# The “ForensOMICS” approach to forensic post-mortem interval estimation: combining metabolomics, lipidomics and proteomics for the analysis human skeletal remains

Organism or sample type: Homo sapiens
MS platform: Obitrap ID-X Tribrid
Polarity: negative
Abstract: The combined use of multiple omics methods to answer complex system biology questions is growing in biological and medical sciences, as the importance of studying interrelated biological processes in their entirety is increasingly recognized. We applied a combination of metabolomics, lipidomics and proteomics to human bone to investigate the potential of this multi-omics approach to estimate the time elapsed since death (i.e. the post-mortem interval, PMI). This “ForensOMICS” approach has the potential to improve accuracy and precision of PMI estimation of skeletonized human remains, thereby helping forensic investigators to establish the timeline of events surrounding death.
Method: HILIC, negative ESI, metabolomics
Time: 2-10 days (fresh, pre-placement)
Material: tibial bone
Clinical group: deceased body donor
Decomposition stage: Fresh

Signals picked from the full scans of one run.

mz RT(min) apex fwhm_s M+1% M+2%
1059.825 10.36 1.3e5 16 - -
979.672 10.36 1.0e5 20 91 57
359.261 10.36 7.9e4 19 28 -
1061.827 10.36 6.4e4 17 58 82
847.667 10.36 6.3e4 39 - -
895.579 10.36 6.2e4 34 74 -
1044.699 10.36 6.2e4 32 - -
1015.813 10.36 4.1e4 13 - -
733.581 10.37 1.0e5 29 - -
1077.837 10.37 4.6e4 11 81 -
792.608 10.37 1.1e5 44 44 23
1191.922 10.37 4.3e4 10 - -
1041.829 10.37 4.1e4 13 48 -
975.745 10.38 1.6e5 14 - -
834.654 10.38 1.2e5 74 41 -
416.282 10.38 9.6e4 58 31 -
759.613 10.38 6.0e4 13 - -
985.700 10.38 4.4e4 14 - -
710.621 10.38 3.9e4 3 - -
1073.728 10.38 3.8e4 5 68 -
883.599 10.38 3.5e4 43 - -
1087.748 10.38 3.3e4 24 - -
940.628 10.39 4.0e4 20 - -
704.653 10.39 3.6e4 6 70 -
866.590 10.40 1.1e5 97 - -
914.604 10.40 7.2e4 26 - -
1027.740 10.40 4.3e4 12 - -
912.756 10.40 3.9e4 3 - -
1047.839 10.40 3.7e4 17 - -
1011.714 10.40 3.6e4 8 - -
726.659 10.41 8.2e4 4 52 -
756.670 10.42 8.0e4 5 59 -
777.589 10.42 6.1e4 72 - -
692.617 10.42 5.7e4 7 52 -
761.614 10.43 3.5e4 9 - -
648.625 10.44 1.2e5 6 - -
695.565 10.44 6.8e4 4 - -
694.541 10.44 6.1e4 5 - -
724.644 10.44 4.4e4 5 - -
668.610 10.44 3.7e4 4 - -
1017.707 10.44 3.5e4 13 - -
1028.742 10.44 3.3e4 10 - -
824.591 10.45 7.8e4 4 - -
733.644 10.45 7.6e4 5 46 -
760.614 10.46 5.9e4 8 - -
649.629 10.47 7.2e4 4 - -
788.640 10.47 5.3e4 5 38 -
446.261 10.47 5.1e4 54 - -
995.807 10.47 4.9e4 14 84 -
868.591 10.47 4.2e4 16 - -
1023.830 10.47 4.1e4 14 - -
689.487 10.48 6.6e4 3 - -
730.550 10.48 3.5e4 5 - -
942.808 10.48 3.5e4 5 - -
700.851 10.48 3.4e4 3 - -
895.721 10.48 3.4e4 9 - -
752.592 10.48 3.3e4 5 - -
390.872 10.48 3.2e4 151 - -
848.669 10.49 4.6e4 32 - -
884.601 10.49 3.1e4 4 - -
677.549 10.53 1.1e5 5 57 17
692.653 10.53 5.2e4 4 44 -
718.567 10.53 3.3e4 7 - -
943.757 10.54 1.3e5 12 65 -
917.742 10.54 9.1e4 12 64 -
747.597 10.54 3.9e4 23 - -
799.506 10.54 3.2e4 78 - -
666.638 10.58 4.0e4 5 - -
766.690 10.60 5.3e4 6 57 -
698.620 10.61 7.7e4 5 52 36
973.767 10.62 6.4e4 12 - -
831.652 10.64 5.1e4 6 - -
686.620 10.64 4.9e4 5 54 41
899.707 10.65 8.7e4 14 59 50
740.675 10.65 8.3e4 5 58 -
770.685 10.66 4.6e4 5 - -
974.770 10.67 4.7e4 12 - -
738.659 10.69 3.6e4 6 52 -
798.508 10.72 6.2e4 63 - -
489.285 10.72 4.9e4 39 - -
832.655 10.73 3.2e4 15 - -
791.605 10.74 1.6e5 75 - -
965.790 10.74 5.4e4 20 - -
978.758 10.77 1.6e5 17 - -
977.756 10.83 1.1e5 13 - -
878.555 10.83 4.2e4 49 - -
754.547 10.84 1.3e5 51 - -
919.753 10.86 3.2e4 7 - -
950.770 10.89 4.1e4 13 - -
710.664 10.89 3.2e4 5 53 -
492.897 10.90 5.1e4 70 - -
784.701 10.91 7.3e4 5 59 -
945.772 10.91 5.4e4 4 49 -
754.690 10.91 4.6e4 6 54 -
680.654 10.92 1.0e5 5 43 15
949.767 10.92 8.0e4 13 - -
833.563 10.95 4.5e4 40 - -
712.636 10.96 8.1e4 5 - -
424.909 10.96 5.2e4 119 - -
713.639 10.99 4.4e4 5 71 -
